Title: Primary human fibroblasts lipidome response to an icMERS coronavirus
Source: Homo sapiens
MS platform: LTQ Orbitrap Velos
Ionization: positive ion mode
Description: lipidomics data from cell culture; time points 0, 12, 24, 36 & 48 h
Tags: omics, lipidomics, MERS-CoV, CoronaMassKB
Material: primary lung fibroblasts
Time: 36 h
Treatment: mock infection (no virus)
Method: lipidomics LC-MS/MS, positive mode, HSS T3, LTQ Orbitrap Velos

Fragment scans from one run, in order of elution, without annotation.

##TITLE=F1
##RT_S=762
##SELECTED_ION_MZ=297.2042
	279.207 100
	255.167 18
	251.234 14
	261.159 13
	219.154 12
	113.016 10
	237.107 10
	195.124 8
	233.111 7
	280.176 6
	249.129 6

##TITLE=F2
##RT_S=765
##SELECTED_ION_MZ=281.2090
	263.206 100
	221.178 8
	151.100 7
	264.245 5
	205.251 5
	225.172 5
	97.041 4
	163.141 4
	139.049 4
	109.140 4
	177.152 4
	211.152 4
	161.092 4
	165.080 4

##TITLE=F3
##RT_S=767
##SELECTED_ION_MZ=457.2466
	399.301 100
	440.428 47
	439.358 30
	397.430 23
	383.432 18
	373.458 15
	369.380 10
	448.507 10
	426.262 9
	390.799 9
	413.219 8
	375.147 8
	195.111 7
	371.135 7
	225.269 7
	400.344 7
	187.172 7
	251.183 7
	338.358 7
	123.046 6
	207.128 6
	359.377 6
	300.133 6
	285.082 6
	277.170 6
	267.118 6
	237.184 5
	179.111 5
	415.185 5
	423.442 5
	257.311 5
	319.278 5
	154.999 5
	283.300 5
	139.111 5
	105.099 5

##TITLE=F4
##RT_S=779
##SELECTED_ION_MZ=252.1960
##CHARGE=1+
	206.150 100
	229.924 88
	188.033 81
	217.747 81
	150.984 72
	113.966 69
	107.941 66

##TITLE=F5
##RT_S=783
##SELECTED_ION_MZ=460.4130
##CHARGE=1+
	460.412 100
	348.287 31
	140.143 26
	321.276 14
	347.292 6
	209.151 3
	128.953 2
	235.167 1

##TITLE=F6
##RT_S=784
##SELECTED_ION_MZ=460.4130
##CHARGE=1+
	348.346 100
	321.309 30
	349.412 14
	140.155 11
	347.373 8
	443.340 8
	375.091 7
	442.443 6

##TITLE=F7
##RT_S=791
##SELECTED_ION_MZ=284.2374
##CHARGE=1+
	266.313 100
	267.278 47
	228.233 37
	239.225 25
	241.077 21
	238.287 15
	186.239 14
	242.252 10
	225.239 8
	153.156 7
	268.194 7
	139.122 7
	257.278 7
	82.959 7
	234.276 6
	181.211 6
	149.129 5
	208.184 5
	206.188 5
	133.161 4

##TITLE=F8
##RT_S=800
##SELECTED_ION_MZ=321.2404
	303.210 100
	203.053 41
	243.130 30
	119.050 24
	139.056 14
	263.171 14
	275.179 8
	156.133 8
	261.147 7
	235.103 7
	149.066 7
	185.168 7
	279.195 7
	237.144 7
	285.226 6
	105.077 5
	303.940 5
	225.223 5
	219.041 4
	293.249 4
	245.284 4
	209.061 4

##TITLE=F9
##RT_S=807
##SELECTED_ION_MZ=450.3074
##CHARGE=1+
	392.352 100
	432.451 28
	433.430 17
	391.360 17
	365.236 16
	431.667 11
	390.395 9
	405.406 8
	377.430 8
	415.457 7
	424.119 7
	387.136 7
	191.008 6
	374.456 6
	285.182 5
	338.392 4
	366.237 4

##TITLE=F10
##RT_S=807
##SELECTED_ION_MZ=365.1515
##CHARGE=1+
	365.151 100
	347.257 5
	149.059 5
	109.101 5
	307.264 4
	344.662 4
	342.167 4
	237.967 4
	267.325 4
	169.023 4
	108.900 3
	175.888 3

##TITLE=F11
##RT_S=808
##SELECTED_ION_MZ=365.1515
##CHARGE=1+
	347.236 100
	307.165 39
	305.265 28
	348.245 18
	319.265 18
	320.212 12
	243.160 11
	211.085 9
	346.215 8
	308.050 8
	149.043 8
	304.296 8
	295.240 6
	239.139 6
	337.185 6
	269.202 6
	329.320 6
	293.216 6
	309.281 6
	280.854 5
	137.030 5
	119.017 5
	190.987 4
	220.078 4
	253.187 4
	332.331 4
	195.217 4
	302.211 4
	242.260 4
	349.243 4

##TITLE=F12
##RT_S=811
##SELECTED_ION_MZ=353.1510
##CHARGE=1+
	335.330 100
	295.225 29
	336.399 29
	231.194 24
	293.286 22
	140.162 18
	241.273 18
	297.203 15
	209.178 12
	334.401 11
	233.203 11
	169.143 8
	240.212 8
	265.334 8
	309.124 8
	239.240 7
	311.257 7
	123.029 7
	150.011 6
	318.366 6
	195.244 6
	307.223 6
	277.249 6
	310.292 6
	263.197 6
	191.122 5
	253.151 5
	264.263 5
	290.266 5
	269.140 5
	109.074 5
	200.924 5
	279.269 4
	247.113 4
	225.149 4

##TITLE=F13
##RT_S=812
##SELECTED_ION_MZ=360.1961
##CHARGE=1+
	342.362 100
	325.173 47
	302.234 33
	343.271 30
	241.285 29
	319.013 28
	249.066 27
	315.238 25
	279.192 23
	300.934 22
	169.021 19
	260.729 17
	300.216 17
	259.184 14
	317.201 14
	278.159 13
	274.880 13
	332.356 12
	324.317 12
	202.175 11
	237.119 11
	271.193 11
	272.189 10
	297.223 10
	147.088 10
	191.993 10
	320.217 9
	242.281 9
	327.112 9
	333.716 9
	94.936 8
	227.053 8
	167.092 7
	228.234 6
	287.193 6
	78.945 6

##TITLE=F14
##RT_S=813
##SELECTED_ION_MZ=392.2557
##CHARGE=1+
	308.191 100
	307.184 61
	374.243 36
	306.181 19
	207.113 5

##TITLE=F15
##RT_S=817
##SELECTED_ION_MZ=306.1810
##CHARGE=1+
	223.051 100
	222.204 76
	288.281 64
	289.246 33
	183.050 21
	246.015 17
	184.186 11
	238.160 11
	263.125 10
	188.113 10
	224.243 10
	165.046 7
	220.947 6
	145.073 6
	270.192 6
	203.261 6
	160.104 6
	193.015 5

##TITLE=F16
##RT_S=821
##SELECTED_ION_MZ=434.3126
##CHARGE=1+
	416.231 100
	417.369 97
	425.959 60
	323.040 56
	325.006 36
	377.112 31
	321.052 29
	376.301 27
	288.360 19
	378.170 17
	333.222 16
	346.171 15
	334.274 14
	171.066 14
	281.124 14
	350.120 13
	225.163 13
	391.119 12
	371.377 12
	375.225 12
	212.798 10
	379.268 10
	342.263 10
	112.087 10
	180.078 9
	177.066 9
	317.177 8
	398.266 8
	358.245 8
	386.250 8
	399.489 8
	195.181 7
	154.153 7
	320.058 7
	141.097 7
	322.217 7

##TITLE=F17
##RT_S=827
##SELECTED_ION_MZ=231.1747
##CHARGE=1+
	135.076 100
	161.039 54
	109.058 37
	213.258 24
	189.173 13
	203.102 12
	187.108 8
	133.134 7
	123.098 6
	214.005 5
	188.008 5
	163.063 4

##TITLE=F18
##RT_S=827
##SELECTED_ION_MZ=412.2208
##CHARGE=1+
	355.150 100
	356.158 54
	412.220 18
	313.152 16
	257.089 6
	298.080 5

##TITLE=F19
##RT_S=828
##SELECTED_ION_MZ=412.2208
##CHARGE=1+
	356.225 100
	355.202 30
	369.296 14
	403.935 8
	395.380 8
	313.214 7
	357.231 7
	394.391 6
	367.374 5

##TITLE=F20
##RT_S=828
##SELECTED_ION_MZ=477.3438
	102.128 100
	128.954 27
	477.345 11
	421.123 10
	357.148 9
	140.142 6
	153.005 6
	378.168 6
	377.291 5
	236.897 5

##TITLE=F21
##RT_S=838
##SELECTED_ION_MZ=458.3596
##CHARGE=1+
	441.371 100
	449.757 59
	440.509 49
	413.229 37
	450.404 35
	400.313 35
	395.406 31
	373.195 22
	402.341 20
	384.371 19
	385.375 15
	399.343 15
	376.439 14
	317.195 14
	423.344 14
	311.191 13
	403.340 10
	122.021 10
	199.012 10
	374.191 9
	382.374 8
	123.073 8
	251.182 8
	337.403 8
	383.222 8
	426.422 8
	371.280 7
	442.205 7
	268.231 7
	358.315 7
	351.679 7
	368.256 6
	432.031 6
	417.326 6
	228.211 6
	340.313 6

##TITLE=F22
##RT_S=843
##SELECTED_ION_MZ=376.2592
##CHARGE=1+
	358.357 100
	293.279 76
	359.342 65
	302.303 44
	292.211 33
	331.288 28
	294.311 27
	274.255 20
	316.264 18
	330.317 17
	309.072 16
	250.274 15
	344.340 15
	275.242 15
	264.258 13
	335.212 13
	161.086 13
	317.898 12
	246.246 12
	304.199 12
	225.250 12
	288.182 11
	276.260 11
	290.987 11
	290.306 10
	88.096 10
	259.212 10
	350.061 9
	150.191 9
	348.220 9
	334.308 8
	341.296 8
	127.090 8
	175.037 8
	349.178 7
	357.338 7

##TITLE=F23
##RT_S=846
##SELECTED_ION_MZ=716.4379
	699.532 100
	698.645 11
	595.469 11
	631.268 8
	373.327 6
	673.316 4

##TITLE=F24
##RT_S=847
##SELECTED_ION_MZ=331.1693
	295.128 100
	313.118 96
	275.181 26
	252.994 23
	287.295 9
	255.076 8
	149.074 8
	247.195 7
	273.208 7
	288.954 6
	271.250 6
	243.128 6
	285.313 6
	296.044 6
	191.131 6
	314.187 6
	272.202 5
	167.093 5
	130.093 5
	177.041 4

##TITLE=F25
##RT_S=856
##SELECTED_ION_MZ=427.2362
	269.283 100
	409.405 33
	315.329 28
	287.301 24
	185.220 23
	129.007 17
	383.104 14
	369.141 11
	203.137 11
	410.423 9
	367.346 9
	381.650 9
	266.968 8
	111.078 6
	418.915 6
	349.393 6
	311.140 6
	391.261 6
	343.207 6
	384.097 5
	419.657 5
	365.416 5
	251.249 4

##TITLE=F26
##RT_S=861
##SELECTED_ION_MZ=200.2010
	200.201 100
	200.062 39
	200.237 6
	200.165 5
	200.099 1
	200.108 1
	200.139 1

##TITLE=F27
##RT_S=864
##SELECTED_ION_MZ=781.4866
	390.261 100
	764.628 54
	407.422 24
	763.612 16
	680.544 14
	644.591 11
	612.956 11
	610.337 10
	686.429 10
	480.253 10
	738.237 9
	737.020 9
	565.756 8
	699.112 8
	760.157 8
	261.183 8
	175.181 8
	493.412 8
	444.335 7
	538.240 7
	694.568 6
	677.253 6
	607.414 6
	725.511 6
	582.477 6
	400.991 6
	535.078 6
	598.660 6
	487.353 5
	267.172 5
	591.363 5
	719.249 5
	621.209 5
	349.274 5
	569.879 5
	618.446 5

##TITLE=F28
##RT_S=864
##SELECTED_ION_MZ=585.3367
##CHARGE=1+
	216.123 100
	371.217 61
	123.117 26
	585.337 19
	324.217 14
	202.107 14
	105.069 5
	159.065 4
	115.038 4

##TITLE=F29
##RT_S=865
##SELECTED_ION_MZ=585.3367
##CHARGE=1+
	371.239 100
	568.419 67
	216.124 67
	538.455 14
	464.372 10
	527.350 9
	567.424 9
	298.172 8
	159.045 6
	397.273 5
	509.570 5
	416.241 5
	376.422 4

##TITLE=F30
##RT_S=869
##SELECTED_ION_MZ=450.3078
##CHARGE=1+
	392.274 100
	432.419 34
	391.183 12
	394.135 11
	393.286 11
	433.368 11
	405.392 7
	406.021 6
	309.314 5
	365.075 4

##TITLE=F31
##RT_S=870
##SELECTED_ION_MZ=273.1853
	255.152 100
	217.102 35
	148.990 20
	231.160 14
	203.091 10
	199.098 6
	256.211 5
	185.069 4

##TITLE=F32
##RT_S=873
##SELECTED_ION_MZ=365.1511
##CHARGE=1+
	347.300 100
	305.274 60
	307.340 24
	321.255 14
	337.304 13
	291.356 13
	329.364 13
	348.391 12
	247.240 9
	223.282 9
	149.137 9
	243.209 8
	295.133 7
	211.124 7
	253.215 7
	320.282 7
	280.162 6
	289.269 6
	306.201 5
	333.293 5
	177.112 5
	259.300 4
	319.154 4
	281.126 4

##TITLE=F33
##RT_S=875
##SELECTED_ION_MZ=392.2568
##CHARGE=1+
	308.187 100
	307.185 54
	306.181 16
	374.245 13

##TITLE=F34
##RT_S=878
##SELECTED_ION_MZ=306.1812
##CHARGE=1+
	223.208 100
	222.153 46
	184.171 30
	183.208 28
	289.254 28
	288.299 24
	250.221 10
	246.087 9
	260.210 8
	127.090 6
	159.064 6
	278.135 5
	178.072 5
	221.013 4
	128.979 4
	198.116 4
	291.183 4

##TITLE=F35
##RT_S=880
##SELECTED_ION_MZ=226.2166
	208.085 100
	167.158 25
	166.151 12
	209.077 12
	86.068 9
	140.114 6
	184.144 6
	155.141 5
	151.993 5
	191.174 5
	190.141 4
	169.200 4
	168.139 4

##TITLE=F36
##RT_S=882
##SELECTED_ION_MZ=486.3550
	399.331 100
	469.309 96
	468.386 37
	439.313 28
	426.439 13
	441.419 13
	428.307 12
	117.098 11
	205.233 10
	199.197 10
	116.133 10
	335.727 9
	198.130 8
	255.207 7
	379.434 7
	405.661 7
	326.038 6
	430.173 6
	429.230 6
	397.365 6
	444.295 6
	402.386 5
	454.450 5
	451.119 5
	304.295 5
	346.247 5
	305.328 5
	422.509 5
	121.150 5
	380.123 5
	442.312 4

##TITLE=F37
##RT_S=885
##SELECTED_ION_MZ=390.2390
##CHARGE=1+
	306.161 100
	307.129 18
	362.228 5
	223.060 4

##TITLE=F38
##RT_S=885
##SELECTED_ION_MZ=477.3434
	128.954 100
	102.128 93
	164.922 8
	459.348 7
	396.240 7
	393.344 7
	123.830 7
	278.971 7
	231.796 6
	206.147 6
	418.380 6
	135.045 6

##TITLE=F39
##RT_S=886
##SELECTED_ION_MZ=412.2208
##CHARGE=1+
	355.151 100
	356.158 72
	412.221 58
	313.152 18
	257.090 5

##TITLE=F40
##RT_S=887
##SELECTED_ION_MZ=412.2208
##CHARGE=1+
	356.195 100
	355.208 28
	369.261 15
	357.216 7
	313.304 7
	395.359 5
